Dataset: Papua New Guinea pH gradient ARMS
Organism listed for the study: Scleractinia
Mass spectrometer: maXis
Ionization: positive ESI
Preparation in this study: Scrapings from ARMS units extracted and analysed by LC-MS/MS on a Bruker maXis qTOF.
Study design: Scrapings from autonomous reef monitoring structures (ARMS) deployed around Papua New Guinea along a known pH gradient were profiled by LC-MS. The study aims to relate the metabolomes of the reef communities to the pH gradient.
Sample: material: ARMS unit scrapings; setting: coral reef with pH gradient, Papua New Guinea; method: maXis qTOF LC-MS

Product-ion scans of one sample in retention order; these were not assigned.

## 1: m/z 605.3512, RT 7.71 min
# m/z|I
162.053|8.2
221.115|8.7
238.994|10.9
262.917|11.4
288.930|8.2
331.184|9.4
372.218|8.8
403.194|10.6
469.247|8.8
537.352|100.0
538.360|22.0
539.362|12.4
547.248|14.8
548.231|12.0

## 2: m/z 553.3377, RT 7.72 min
# m/z|I
127.116|43.4
156.099|40.0
299.191|100.0
300.202|42.1
350.902|42.1
360.180|46.9
363.204|49.6
415.275|44.8
415.304|51.0
435.108|46.9
521.646|39.3
547.298|58.6
550.329|40.7
551.254|62.7

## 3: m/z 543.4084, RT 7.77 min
# m/z|I
164.071|11.2
166.132|11.2
200.951|16.4
274.046|12.3
299.203|13.0
329.188|13.0
395.320|11.2
442.479|12.3
455.332|11.2
481.361|14.3
483.368|19.4
540.372|28.9
541.390|16.8
543.404|100.0

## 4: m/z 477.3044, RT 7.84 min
# m/z|I
191.121|29.2
235.108|22.0
299.188|47.3
306.862|25.4
312.237|24.2
313.310|24.6
327.227|53.4
330.249|22.7
347.201|22.4
409.161|22.4
438.234|20.8
463.374|25.4
475.324|28.4
477.297|100.0

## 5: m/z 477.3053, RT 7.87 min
# m/z|I
119.085|28.5
121.101|25.0
135.114|21.2
139.000|18.0
141.067|18.8
186.136|19.1
305.156|21.0
343.192|100.0
344.196|42.7
350.206|24.2
361.203|54.6
362.202|22.6
409.295|31.2
475.315|22.0

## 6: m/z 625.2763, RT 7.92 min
# m/z|I
133.099|36.1
343.196|61.8
521.246|56.2
522.258|49.4
538.255|80.4
539.268|68.5
564.347|40.2
565.242|74.7
566.250|93.3
581.274|36.6
607.227|39.2
607.263|40.7
622.399|86.6
623.407|100.0

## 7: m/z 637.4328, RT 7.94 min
# m/z|I
107.087|78.7
149.098|93.9
185.093|97.0
226.950|80.3
294.143|77.3
295.165|84.8
305.077|77.3
307.945|98.5
326.179|93.9
327.269|100.0
338.212|92.4
349.225|87.9
605.406|78.7
619.396|81.8

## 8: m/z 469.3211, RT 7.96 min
# m/z|I
125.094|12.0
140.133|10.7
194.931|18.1
242.115|11.5
260.018|11.2
262.927|16.0
269.169|16.0
320.201|13.5
347.234|14.0
372.292|10.9
391.247|14.8
422.813|10.4
431.901|11.2
469.316|100.0

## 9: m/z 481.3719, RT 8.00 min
# m/z|I
157.018|8.5
191.099|18.1
284.113|8.2
311.233|22.0
312.245|12.4
313.170|8.1
313.261|9.1
327.228|28.6
328.227|12.4
357.242|12.0
369.200|8.7
415.256|10.4
461.339|12.2
479.348|100.0

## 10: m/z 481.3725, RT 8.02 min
# m/z|I
121.055|9.7
138.131|9.6
191.104|9.1
241.130|10.0
247.113|8.8
311.137|8.0
327.228|27.6
328.234|19.0
329.246|15.1
330.252|8.3
423.180|8.3
465.351|10.5
479.346|100.0
479.740|10.8

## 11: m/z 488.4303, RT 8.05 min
# m/z|I
125.055|83.0
186.014|100.0
200.954|62.2
207.132|76.8
226.953|70.7
256.154|70.7
335.109|73.2
349.216|75.6
350.906|85.4
357.250|65.8
375.214|63.4
386.235|62.2
447.316|62.2
486.409|74.4

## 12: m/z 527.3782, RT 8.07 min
# m/z|I
199.147|11.2
203.113|14.7
215.072|9.5
221.153|11.2
279.123|8.6
324.890|9.5
391.278|10.4
403.237|9.7
429.232|8.8
485.297|14.7
524.304|10.4
524.624|10.1
525.388|10.2
527.372|100.0

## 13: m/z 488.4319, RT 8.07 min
# m/z|I
107.086|61.5
135.116|100.0
136.108|52.9
139.108|51.9
167.066|54.8
200.953|55.8
201.141|50.0
211.141|52.9
235.111|70.2
246.185|64.4
269.972|58.7
306.918|49.0
371.201|52.9
486.409|75.0

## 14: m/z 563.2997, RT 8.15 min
# m/z|I
109.098|13.2
137.132|22.4
149.133|21.0
151.112|14.1
158.967|13.0
201.160|18.2
226.949|26.6
270.232|13.8
288.926|22.8
423.357|17.0
481.362|100.0
482.368|23.9
496.344|22.6
560.422|17.2

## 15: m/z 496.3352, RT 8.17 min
# m/z|I
158.970|11.6
173.078|11.4
217.050|12.0
226.951|52.6
253.196|9.6
289.077|13.9
291.125|10.4
293.133|10.2
345.202|10.2
363.019|15.3
426.258|14.5
427.307|13.3
493.338|9.8
496.335|100.0

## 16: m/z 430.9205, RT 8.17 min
# m/z|I
90.979|22.7
93.075|23.1
134.107|22.7
158.965|49.2
163.903|23.9
168.092|24.8
204.973|25.2
226.951|100.0
317.099|44.0
343.185|24.8
361.205|29.5
363.226|55.6
364.215|23.1
389.161|40.6

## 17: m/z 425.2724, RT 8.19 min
# m/z|I
91.051|7.8
137.095|8.9
177.083|8.6
200.006|9.6
232.095|8.0
233.927|8.0
324.292|8.5
331.199|8.3
332.801|10.0
357.246|10.0
364.218|9.9
369.213|15.5
423.280|11.2
425.267|100.0

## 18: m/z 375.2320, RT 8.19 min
# m/z|I
105.066|24.0
155.910|15.2
180.083|13.4
181.105|14.0
182.095|100.0
197.113|14.5
230.056|16.0
269.072|15.8
274.148|18.3
300.175|14.2
343.178|13.4
362.191|37.5
363.184|13.7
375.233|20.9

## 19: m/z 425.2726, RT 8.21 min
# m/z|I
102.967|12.6
124.043|10.7
139.148|14.4
181.086|11.5
200.087|11.5
206.940|12.2
226.947|12.9
296.188|11.1
319.154|13.7
357.242|10.7
366.359|10.9
375.219|11.5
379.236|11.3
425.267|100.0

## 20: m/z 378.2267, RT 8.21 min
# m/z|I
105.069|29.5
106.073|8.5
107.966|5.2
166.080|6.2
168.079|5.1
180.075|8.9
182.093|29.1
183.101|5.3
197.124|8.7
274.157|10.1
275.148|5.3
362.186|5.7
363.193|7.4
378.221|100.0

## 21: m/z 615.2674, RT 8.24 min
# m/z|I
158.971|8.6
163.146|10.5
169.097|10.8
226.951|8.9
278.901|9.3
288.924|9.9
313.272|8.9
351.176|10.3
363.132|10.1
479.180|13.8
539.239|100.0
540.251|35.6
558.574|9.1
568.249|8.8

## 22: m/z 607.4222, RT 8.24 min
# m/z|I
184.070|24.2
200.954|100.0
206.120|26.4
265.100|23.0
351.232|24.7
361.280|25.9
373.306|24.2
409.223|26.4
411.242|23.4
467.290|28.5
531.232|24.7
532.526|25.9
603.038|28.1
605.451|31.9

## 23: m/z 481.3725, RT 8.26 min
# m/z|I
107.972|19.6
130.991|14.1
202.136|26.0
217.079|19.3
226.945|21.2
311.235|15.4
318.295|19.9
327.222|52.1
329.246|88.7
330.245|29.6
330.297|15.7
360.180|19.6
397.296|17.7
479.346|100.0

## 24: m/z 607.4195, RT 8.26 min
# m/z|I
200.953|96.9
209.926|16.0
222.131|20.0
271.109|20.0
277.179|16.3
283.078|16.9
288.927|20.6
336.939|19.4
340.242|21.5
387.168|16.0
469.290|15.4
511.272|16.9
560.317|18.2
607.414|100.0

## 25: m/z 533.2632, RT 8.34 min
# m/z|I
219.098|13.7
249.817|14.8
279.227|18.6
296.198|12.4
313.215|16.7
331.217|12.2
335.204|12.4
474.324|12.5
513.238|12.4
514.159|14.5
515.244|100.0
516.244|37.6
518.218|14.5
531.295|12.2

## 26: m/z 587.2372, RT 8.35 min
# m/z|I
235.142|9.1
314.277|8.1
330.167|8.1
381.292|7.8
413.056|9.8
449.245|8.0
456.857|10.0
481.190|10.0
484.235|9.8
507.286|11.6
527.213|15.8
529.220|10.3
545.256|7.8
587.230|100.0

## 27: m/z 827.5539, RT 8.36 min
# m/z|I
289.960|17.3
349.198|13.2
361.114|12.9
363.212|16.5
367.278|17.5
375.227|13.5
404.914|17.3
421.284|12.9
425.263|100.0
426.270|37.3
430.129|15.7
573.385|13.5
579.170|15.0
825.472|15.7

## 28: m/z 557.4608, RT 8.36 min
# m/z|I
126.939|15.1
211.139|18.1
216.927|18.1
226.956|24.0
227.071|18.4
294.225|17.8
301.209|100.0
302.214|23.4
307.041|15.4
353.264|15.7
437.182|16.9
519.183|16.0
554.349|16.6
555.239|19.3

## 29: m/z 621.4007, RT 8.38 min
# m/z|I
129.989|93.3
174.952|100.0
192.111|88.3
245.218|81.7
261.151|85.0
318.007|93.3
326.183|100.0
330.908|85.0
363.181|93.3
393.281|85.0
399.259|85.0
551.378|85.0
553.281|85.0
557.174|85.0

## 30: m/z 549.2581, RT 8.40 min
# m/z|I
257.142|40.9
277.243|47.7
327.231|44.7
377.391|45.5
389.215|57.6
419.291|40.1
476.218|100.0
477.270|46.2
493.534|47.7
504.240|83.4
505.266|97.8
521.248|62.9
522.243|77.3
535.458|38.7

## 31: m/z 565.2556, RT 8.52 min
# m/z|I
158.961|56.8
215.966|22.7
226.949|75.5
233.916|22.3
299.202|26.6
371.147|24.8
492.215|35.2
503.246|100.0
504.250|37.4
521.254|37.8
537.254|27.7
538.420|22.3
562.474|28.0
563.272|23.0

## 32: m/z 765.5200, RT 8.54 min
# m/z|I
123.114|60.6
173.132|54.6
184.076|80.8
216.918|53.5
226.957|100.0
371.244|57.6
393.293|56.6
421.905|66.7
424.894|53.5
425.206|64.7
470.169|60.6
473.251|55.6
502.222|63.6
626.317|51.5

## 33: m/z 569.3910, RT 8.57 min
# m/z|I
158.964|45.7
171.114|24.3
187.142|24.3
226.948|94.3
229.150|25.5
233.175|30.8
240.269|30.4
285.201|24.7
293.137|27.5
301.216|23.9
361.208|25.9
509.353|100.0
510.367|38.4
510.373|23.9

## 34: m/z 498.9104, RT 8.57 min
# m/z|I
110.102|17.6
158.963|34.9
226.951|100.0
254.047|20.0
293.159|37.6
294.155|64.1
294.934|28.1
365.238|18.3
431.159|23.0
437.332|18.0
445.426|22.4
496.258|29.2
497.259|19.3
497.347|21.0

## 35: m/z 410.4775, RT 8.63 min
# m/z|I
127.147|80.0
135.114|84.6
163.071|95.4
166.057|80.0
186.220|73.8
187.218|81.6
215.177|89.2
216.115|73.8
228.957|67.7
237.053|89.2
237.157|81.6
242.294|100.0
312.212|76.9
393.237|67.7

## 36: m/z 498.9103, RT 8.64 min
# m/z|I
147.111|15.2
158.961|100.0
158.984|16.4
192.105|13.1
226.945|38.9
227.956|14.0
235.136|16.7
252.887|22.5
385.238|14.0
388.291|14.9
429.327|14.3
457.358|16.4
497.322|15.2
497.371|13.1

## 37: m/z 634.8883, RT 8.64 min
# m/z|I
158.961|34.0
173.072|14.6
226.950|100.0
260.926|14.9
291.147|14.4
294.938|39.2
311.155|14.4
321.208|15.9
335.073|13.6
413.314|15.9
425.205|15.9
441.892|13.9
474.121|13.4
631.546|14.1

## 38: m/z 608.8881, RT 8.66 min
# m/z|I
158.965|15.4
159.082|17.4
200.950|100.0
266.115|15.7
268.948|16.8
276.874|14.9
313.266|15.4
315.227|24.2
323.268|17.6
336.935|19.6
341.219|16.2
392.339|16.5
404.867|17.6
515.371|16.0

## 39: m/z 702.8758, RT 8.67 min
# m/z|I
90.981|14.3
158.963|25.8
215.184|13.7
226.952|100.0
227.956|17.1
321.167|17.4
347.219|16.8
359.875|14.0
377.235|16.5
379.236|14.9
425.207|14.6
632.489|17.7
661.453|14.3
665.472|15.5

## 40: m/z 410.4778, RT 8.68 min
# m/z|I
109.100|77.9
151.141|65.3
158.994|50.6
161.128|63.2
171.110|54.8
175.112|54.8
186.212|55.8
214.248|100.0
227.169|67.4
242.288|50.6
243.283|50.6
271.125|53.7
282.188|61.1
341.270|54.8

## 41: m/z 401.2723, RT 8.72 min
# m/z|I
115.073|54.7
116.910|61.0
118.907|35.9
119.087|59.4
129.990|100.0
158.969|70.4
215.140|29.7
248.186|75.0
265.188|59.4
335.126|71.9
337.294|46.9
363.061|34.4
369.242|48.5
399.290|61.0

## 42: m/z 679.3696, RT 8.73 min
# m/z|I
163.147|20.1
200.953|48.2
226.955|20.8
268.942|25.6
336.220|20.1
353.170|32.3
363.930|21.4
377.228|17.6
401.266|22.7
409.201|23.0
619.335|23.0
619.353|19.5
676.619|22.4
679.360|100.0

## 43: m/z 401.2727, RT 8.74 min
# m/z|I
98.071|100.0
129.985|74.3
134.901|61.4
136.011|90.0
149.132|58.6
171.114|52.9
179.106|82.8
195.110|75.7
238.115|64.3
244.175|67.2
255.216|65.7
274.175|64.3
284.885|58.6
337.235|82.8

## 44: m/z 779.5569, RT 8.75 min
# m/z|I
184.068|10.7
226.953|20.9
349.213|10.3
353.241|23.1
354.151|11.6
401.267|100.0
402.264|28.4
403.290|12.8
417.239|10.3
423.898|11.0
442.885|11.4
463.341|11.4
507.355|11.4
647.917|11.8

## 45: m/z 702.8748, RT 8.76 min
# m/z|I
133.102|12.3
158.962|31.9
158.984|13.6
200.947|13.0
226.950|100.0
227.953|11.8
294.184|12.1
316.150|12.1
362.926|34.4
395.308|13.4
397.326|33.9
401.266|16.3
437.320|12.3
502.164|13.0

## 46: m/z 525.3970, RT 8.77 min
# m/z|I
149.063|25.7
216.920|17.9
252.872|17.9
287.099|16.9
342.254|15.0
465.371|24.4
466.363|39.1
483.351|15.3
489.382|17.9
502.184|15.3
522.600|35.8
523.250|15.6
523.591|41.0
525.391|100.0

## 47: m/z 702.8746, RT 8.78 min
# m/z|I
158.961|14.9
226.949|100.0
235.144|13.9
330.240|18.1
362.924|22.3
365.219|13.0
393.305|26.1
394.266|12.8
395.315|17.3
395.342|14.5
397.322|33.9
398.334|19.6
478.271|13.9
495.202|13.3

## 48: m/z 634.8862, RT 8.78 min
# m/z|I
158.961|4.8
197.082|2.4
226.947|16.0
256.055|2.6
271.111|2.4
295.133|2.3
330.237|100.0
331.241|14.8
337.170|2.3
362.917|2.8
431.920|2.3
576.326|2.4
598.922|2.4
632.249|2.3

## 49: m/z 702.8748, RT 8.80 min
# m/z|I
158.961|47.6
190.918|15.2
226.949|100.0
362.921|18.7
364.919|11.9
393.291|16.0
397.235|35.5
398.248|12.3
399.174|12.3
411.317|11.9
420.898|12.7
430.908|21.2
434.866|12.5
633.332|12.5

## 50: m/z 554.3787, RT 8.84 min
# m/z|I
124.120|10.3
145.098|11.1
158.127|12.7
158.960|18.1
200.947|10.7
203.173|10.5
205.163|11.7
242.926|11.1
282.906|11.1
297.206|11.3
307.236|12.9
459.348|18.1
551.415|18.1
554.373|100.0

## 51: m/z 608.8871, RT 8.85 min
# m/z|I
132.982|18.8
174.137|19.5
200.949|39.7
215.174|18.2
226.948|18.8
294.283|18.8
336.927|100.0
336.973|19.5
360.232|19.5
396.880|17.8
447.910|23.3
485.267|17.8
606.316|22.6
607.354|30.8

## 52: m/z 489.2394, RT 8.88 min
# m/z|I
113.019|30.7
142.982|14.6
168.072|12.2
209.113|68.0
216.919|11.6
224.137|100.0
225.141|18.1
242.151|12.4
255.101|17.2
256.126|13.2
288.079|14.9
289.089|16.7
377.099|26.5
378.109|10.5

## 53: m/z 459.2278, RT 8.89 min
# m/z|I
96.991|8.8
112.013|13.6
113.021|33.2
195.096|8.3
209.112|100.0
224.137|18.8
225.089|27.0
225.144|8.0
234.968|12.9
243.104|8.5
347.095|27.0
348.092|11.5
457.321|8.6
459.221|9.2

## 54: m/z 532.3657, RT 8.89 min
# m/z|I
190.059|49.5
193.075|46.7
226.949|67.6
227.956|58.1
258.908|47.6
261.071|70.5
262.914|52.4
335.249|49.5
428.298|47.6
464.233|45.7
496.276|56.2
529.211|100.0
529.356|60.0
530.397|66.7

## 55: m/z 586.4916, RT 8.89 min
# m/z|I
108.059|82.3
121.105|59.8
145.100|64.7
159.109|57.8
173.130|100.0
203.162|61.7
275.182|70.6
284.164|64.7
290.204|69.6
302.180|59.8
311.198|62.7
334.209|59.8
491.343|92.1
504.346|62.7

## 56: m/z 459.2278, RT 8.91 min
# m/z|I
110.096|13.7
113.020|20.4
151.112|16.1
167.065|19.3
168.073|25.6
195.096|17.5
209.114|100.0
224.135|92.7
225.088|41.7
225.136|23.2
287.071|14.3
347.095|31.2
348.100|13.7
459.224|41.5

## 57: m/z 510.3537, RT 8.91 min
# m/z|I
158.964|9.0
226.944|11.1
239.958|10.2
265.959|12.3
313.131|9.8
329.230|8.6
398.909|8.8
401.242|8.4
416.327|11.2
441.286|8.3
450.219|9.5
457.320|9.1
469.367|7.9
510.350|100.0

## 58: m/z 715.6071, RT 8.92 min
# m/z|I
158.965|10.9
226.947|31.1
259.927|10.1
338.093|11.3
353.288|14.3
367.314|53.2
368.321|18.1
371.217|12.6
404.325|10.5
404.914|16.8
435.237|10.1
604.940|13.2
647.334|11.5
715.601|100.0

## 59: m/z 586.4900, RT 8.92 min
# m/z|I
95.086|20.1
96.090|19.2
106.078|24.9
136.127|21.3
158.967|29.5
161.111|18.8
163.106|20.1
227.944|18.5
234.158|19.5
262.914|19.5
274.170|19.2
318.198|18.8
584.032|20.1
586.484|100.0

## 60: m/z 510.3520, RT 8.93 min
# m/z|I
140.150|56.9
158.971|64.2
200.953|67.0
226.950|100.0
239.958|50.5
307.899|44.0
313.276|69.7
353.177|45.9
421.250|45.0
467.351|50.5
474.299|58.7
507.328|54.1
508.584|46.8
508.620|50.5

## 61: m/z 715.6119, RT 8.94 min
# m/z|I
184.070|17.5
226.950|23.2
310.924|15.3
352.272|18.2
352.300|14.4
359.926|12.4
367.318|18.9
375.932|12.9
404.905|15.8
411.363|12.7
412.421|14.4
512.924|12.4
712.239|12.7
715.601|100.0

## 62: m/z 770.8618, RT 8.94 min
# m/z|I
122.102|17.2
184.068|26.0
185.068|18.2
226.949|100.0
267.194|17.2
294.944|42.8
362.923|34.7
365.300|20.1
430.910|34.4
431.909|20.8
497.367|18.8
504.883|17.9
767.505|27.9
768.493|27.3

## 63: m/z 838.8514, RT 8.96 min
# m/z|I
184.070|20.1
226.947|60.8
294.939|18.4
304.972|18.1
336.930|24.0
361.991|17.1
362.919|69.7
430.911|100.0
431.272|20.1
432.914|17.4
459.212|17.8
465.219|19.4
566.886|17.1
599.372|19.4

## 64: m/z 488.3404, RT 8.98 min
# m/z|I
149.069|4.3
150.127|5.2
311.219|4.3
324.234|4.3
329.238|4.7
342.330|5.2
355.122|4.4
377.102|4.9
422.302|4.4
430.162|6.8
450.343|4.8
484.488|4.7
486.721|4.4
488.335|100.0

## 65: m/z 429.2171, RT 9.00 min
# m/z|I
123.121|8.2
158.963|38.1
189.010|8.6
189.130|7.8
204.961|22.6
226.944|7.5
316.951|9.9
317.085|100.0
318.085|11.7
319.077|13.7
341.146|7.8
393.847|9.4
427.291|7.5
429.212|36.4

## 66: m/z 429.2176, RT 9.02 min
# m/z|I
90.976|5.4
147.115|6.5
158.963|29.9
162.982|4.9
204.959|45.9
206.953|5.2
227.951|5.6
230.030|4.9
231.028|4.9
280.810|4.4
298.214|6.5
317.086|100.0
318.091|29.4
319.080|12.8

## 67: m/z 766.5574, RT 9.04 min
# m/z|I
184.068|13.2
197.971|9.7
226.950|28.6
317.125|11.8
376.243|9.7
395.312|53.6
396.318|19.6
429.215|100.0
430.216|18.4
431.206|11.3
496.357|14.6
497.360|15.1
763.506|15.7
764.501|10.3

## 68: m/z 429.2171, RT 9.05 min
# m/z|I
93.072|16.5
120.905|17.4
121.102|18.0
158.961|68.1
159.969|15.9
164.895|16.8
226.947|13.9
227.960|13.3
317.082|100.0
318.084|32.8
319.102|13.6
389.169|17.7
427.310|20.0
429.212|42.3

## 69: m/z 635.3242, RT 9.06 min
# m/z|I
153.130|7.9
158.961|10.7
169.093|7.8
226.950|100.0
243.108|11.1
247.055|8.5
261.075|8.5
315.129|7.9
319.216|10.6
325.207|8.2
331.895|9.8
335.130|8.2
352.259|9.1
632.540|8.2

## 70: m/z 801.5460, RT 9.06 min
# m/z|I
123.041|6.8
153.049|7.1
184.068|13.3
188.969|8.0
226.953|9.3
394.298|8.3
395.313|100.0
396.318|39.7
404.923|12.8
429.209|40.6
430.216|17.2
430.915|14.1
431.216|14.4
457.186|7.3

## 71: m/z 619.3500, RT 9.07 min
# m/z|I
158.959|4.0
193.097|4.0
200.947|3.1
226.951|5.8
293.150|18.4
293.187|3.4
294.152|5.2
327.195|7.9
349.178|30.3
350.180|4.6
351.175|5.3
473.304|3.4
617.363|3.2
619.341|100.0

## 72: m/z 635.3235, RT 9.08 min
# m/z|I
105.074|8.6
158.962|15.0
183.011|6.7
226.951|100.0
227.957|10.5
294.934|8.6
362.924|20.1
431.282|6.3
436.875|8.2
476.241|6.3
621.337|7.3
633.295|7.2
633.355|8.3
635.318|9.9

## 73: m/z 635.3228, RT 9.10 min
# m/z|I
132.985|11.3
158.965|19.5
226.952|100.0
227.951|11.1
309.113|12.7
323.254|11.3
330.902|13.6
362.925|15.6
365.196|14.0
421.914|11.5
491.237|11.1
566.417|12.2
633.231|13.6
635.324|14.3

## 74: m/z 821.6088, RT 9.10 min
# m/z|I
107.087|22.6
184.066|23.3
319.223|19.4
336.914|17.4
362.930|17.4
417.291|19.8
430.914|28.5
465.213|24.0
488.259|20.1
567.881|20.8
619.337|26.4
621.328|18.4
736.863|21.5
821.599|100.0

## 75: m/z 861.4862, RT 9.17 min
# m/z|I
216.921|18.8
226.950|30.1
308.884|16.0
362.912|18.8
430.904|22.6
437.136|18.8
522.852|17.2
531.260|20.4
634.902|20.4
723.436|17.2
793.489|100.0
794.488|57.0
815.477|18.5
859.633|15.7

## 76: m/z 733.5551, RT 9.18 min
# m/z|I
158.959|64.9
176.088|88.3
226.946|81.9
242.926|100.0
247.207|56.4
259.918|63.8
320.228|57.5
336.927|60.6
362.931|63.8
365.137|69.2
393.301|93.6
394.299|80.8
395.399|60.6
463.915|61.7

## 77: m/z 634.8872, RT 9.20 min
# m/z|I
87.020|8.4
158.965|24.8
168.097|12.2
226.948|100.0
227.951|25.1
262.252|7.9
294.936|26.9
362.925|12.4
379.278|9.8
393.288|7.9
430.908|8.0
439.507|8.0
464.854|12.1
542.858|10.4

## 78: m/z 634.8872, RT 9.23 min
# m/z|I
125.095|7.1
158.959|14.4
205.160|6.2
226.947|100.0
228.951|6.4
247.955|6.1
264.126|6.7
294.936|6.5
295.916|7.0
359.257|6.5
362.922|9.2
381.190|8.4
384.898|8.9
495.322|8.5

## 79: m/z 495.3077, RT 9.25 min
# m/z|I
90.973|31.0
111.007|36.3
122.097|26.8
158.961|100.0
212.232|26.8
221.108|28.0
226.946|82.7
283.146|23.8
323.272|28.0
345.235|22.6
353.097|22.6
407.258|36.9
479.303|29.2
493.374|27.4

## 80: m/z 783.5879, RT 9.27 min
# m/z|I
186.077|16.9
242.936|15.0
310.920|19.3
336.938|19.0
386.338|15.0
393.298|100.0
413.261|68.1
414.186|19.8
414.266|26.3
417.194|17.2
473.446|15.6
565.435|15.6
780.646|16.1
781.481|20.6

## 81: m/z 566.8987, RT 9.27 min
# m/z|I
109.102|11.8
121.097|11.6
133.104|10.5
134.108|11.1
147.114|10.5
158.965|65.8
169.102|11.5
173.081|10.9
201.155|11.3
212.165|10.9
226.949|100.0
251.172|17.1
267.087|11.6
372.203|11.3

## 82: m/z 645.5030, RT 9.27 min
# m/z|I
99.081|86.9
151.095|70.2
171.098|73.8
200.944|73.8
239.958|61.9
270.984|64.3
296.148|77.4
297.199|69.1
311.928|72.6
323.110|75.0
334.302|66.7
503.458|63.1
574.391|70.2
603.395|100.0

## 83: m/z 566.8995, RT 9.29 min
# m/z|I
142.082|10.0
158.963|54.5
159.122|11.6
167.082|10.7
171.113|10.7
175.141|10.7
199.142|12.4
209.134|13.1
226.951|100.0
228.949|15.3
267.093|12.5
279.081|11.2
294.934|12.1
392.311|12.5

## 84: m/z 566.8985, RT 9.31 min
# m/z|I
119.085|23.3
131.087|11.2
149.090|10.5
157.095|14.3
158.962|54.8
172.121|10.9
175.158|10.2
185.132|10.7
209.140|10.2
226.951|100.0
235.155|10.3
244.238|15.5
310.216|10.5
369.293|10.5

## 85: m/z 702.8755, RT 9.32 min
# m/z|I
143.077|12.0
158.963|17.4
226.948|100.0
227.950|12.8
267.976|10.9
294.939|30.8
295.925|11.5
321.128|11.5
362.927|54.7
364.351|12.4
430.917|22.2
530.894|10.7
621.357|10.9
699.988|12.6

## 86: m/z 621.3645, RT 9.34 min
# m/z|I
135.105|8.5
161.011|11.2
200.953|15.5
226.954|14.0
293.148|9.2
323.876|9.0
349.180|14.7
351.188|13.0
353.201|9.8
461.272|9.5
598.980|8.7
619.355|8.6
619.406|11.7
621.355|100.0

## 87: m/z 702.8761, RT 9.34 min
# m/z|I
158.963|8.6
226.951|100.0
226.999|6.1
228.951|5.3
242.177|5.2
249.055|5.1
288.076|4.7
294.939|15.8
301.111|5.5
362.923|19.5
430.914|5.1
430.968|4.8
434.259|4.9
633.606|4.9

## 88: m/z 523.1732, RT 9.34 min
# m/z|I
113.020|43.5
123.121|10.0
163.111|9.1
168.071|14.2
209.113|55.8
210.117|17.1
224.137|100.0
225.140|12.6
288.084|14.9
325.063|10.1
325.171|9.7
344.256|12.0
347.108|12.7
509.035|8.2

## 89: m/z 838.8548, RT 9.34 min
# m/z|I
158.966|15.7
200.953|29.2
226.952|50.2
251.132|14.1
271.172|15.4
294.937|31.1
354.886|14.4
362.928|41.5
397.243|16.2
403.287|14.4
427.204|16.2
430.916|100.0
498.907|27.1
499.289|14.1

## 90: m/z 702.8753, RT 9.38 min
# m/z|I
115.051|10.3
158.962|29.9
190.100|10.8
191.174|9.3
202.156|12.2
226.949|100.0
294.941|12.8
362.928|43.4
363.925|9.6
430.915|26.3
447.913|10.4
568.419|16.0
583.873|12.2
636.845|9.2

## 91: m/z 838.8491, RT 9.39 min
# m/z|I
226.949|72.3
227.947|14.0
242.924|15.4
252.961|14.5
294.935|15.9
362.923|62.5
430.911|100.0
432.922|17.2
472.913|13.7
498.900|63.0
566.893|21.8
567.875|15.2
634.877|17.7
806.535|14.0
